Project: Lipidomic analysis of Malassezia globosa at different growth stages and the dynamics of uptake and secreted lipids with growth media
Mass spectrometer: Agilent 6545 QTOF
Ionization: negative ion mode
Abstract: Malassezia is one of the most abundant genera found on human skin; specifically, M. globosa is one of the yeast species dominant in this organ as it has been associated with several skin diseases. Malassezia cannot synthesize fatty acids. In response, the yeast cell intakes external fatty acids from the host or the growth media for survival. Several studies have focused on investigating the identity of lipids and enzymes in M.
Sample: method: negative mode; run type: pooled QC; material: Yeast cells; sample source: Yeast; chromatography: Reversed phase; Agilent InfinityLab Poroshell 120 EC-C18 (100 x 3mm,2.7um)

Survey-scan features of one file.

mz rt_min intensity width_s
429.303 16.71 1.5e3 11
1280.102 16.71 1.0e3 14
1198.237 16.73 1.1e3 3
175.021 16.76 1.4e3 13
149.005 16.77 1.5e3 2
248.025 16.77 1.8e3 6
805.985 16.77 1.1e3 10
161.004 16.78 1.1e3 3
1158.169 16.79 2.8e3 6
221.024 16.79 1.1e3 13
207.010 16.79 1.3e3 9
1279.108 16.79 1.0e3 4
248.959 16.80 1.2e3 2
1177.178 16.81 1.1e3 6
1157.169 16.81 2.4e3 7
1175.179 16.81 1.0e3 7
201.022 16.83 1.6e3 7
1178.180 16.83 1.1e3 3
532.319 16.84 1.4e3 11
172.830 16.84 1.3e3 5
163.003 16.84 1.2e3 3
134.895 16.86 1.4e3 4
189.022 16.86 1.2e3 7
160.009 16.86 1.1e3 3
1255.298 16.86 1.9e3 6
1201.289 16.86 1.7e3 5
1271.292 16.86 1.3e3 4
1214.287 16.86 1.2e3 5
257.938 16.86 1.1e3 4
1256.297 16.87 2.6e3 4
1273.294 16.87 1.3e3 5
1259.294 16.87 1.1e3 6
1157.297 16.87 2.3e3 4
1202.288 16.88 1.4e3 4
1213.286 16.88 1.2e3 5
218.053 16.88 1.1e3 3
1258.296 16.88 2.1e3 5
1272.294 16.88 1.3e3 5
262.039 16.89 1.1e3 5
1254.299 16.89 1.1e3 5
104.000 16.89 1.3e3 4
428.305 16.89 1.2e3 3
148.008 16.90 1.1e3 10
1197.237 16.92 1.2e3 8
517.322 16.94 1.6e3 22
1198.239 16.95 1.2e3 5
192.015 16.97 1.1e3 9
235.023 16.97 1.6e3 5
1056.047 16.98 1.2e3 6
221.025 16.98 1.4e3 3
255.234 17.00 1.3e3 2
516.325 17.01 3.0e3 101
132.867 17.02 1.5e3 3
231.013 17.03 1.1e3 5
461.330 17.06 1.1e3 14
1176.182 17.06 1.3e3 6
995.081 17.07 2.3e3 6
1159.169 17.07 2.9e3 6
996.080 17.09 2.2e3 6
113.003 17.09 2.1e3 5
1175.179 17.09 1.1e3 13
176.020 17.10 1.5e3 1
462.314 17.11 1.2e3 7
527.448 17.11 1.1e3 6
490.319 17.11 1.1e3 17
193.012 17.12 1.3e3 3
219.049 17.14 1.7e3 15
231.012 17.14 1.2e3 4
186.956 17.14 1.2e3 3
713.623 17.15 3.2e3 5
118.996 17.16 1.8e3 2
139.007 17.16 1.6e3 3
128.999 17.17 1.6e3 4
472.316 17.17 1.2e3 6
1218.137 17.17 1.8e3 16
529.323 17.18 1.2e3 9
104.997 17.19 2.1e3 17
129.021 17.21 1.9e3 17
461.330 17.22 1.5e3 6
176.020 17.23 1.1e3 7
132.867 17.24 1.4e3 6
201.056 17.25 1.1e3 12
128.001 17.28 1.2e3 3
113.003 17.28 2.3e3 11
1026.164 17.28 1.9e3 16
428.306 17.28 1.3e3 1
182.988 17.29 1.1e3 7
148.008 17.30 1.1e3 12
560.332 17.30 1.1e3 5
1027.163 17.32 2.0e3 15
177.001 17.32 1.1e3 16
502.324 17.33 1.0e3 3
173.010 17.33 1.1e3 5
1025.163 17.34 1.9e3 15
429.302 17.34 1.5e3 5
513.329 17.34 1.8e3 8
503.322 17.35 1.4e3 2
206.014 17.35 1.3e3 5
174.024 17.35 1.3e3 21
1219.136 17.37 2.3e3 9
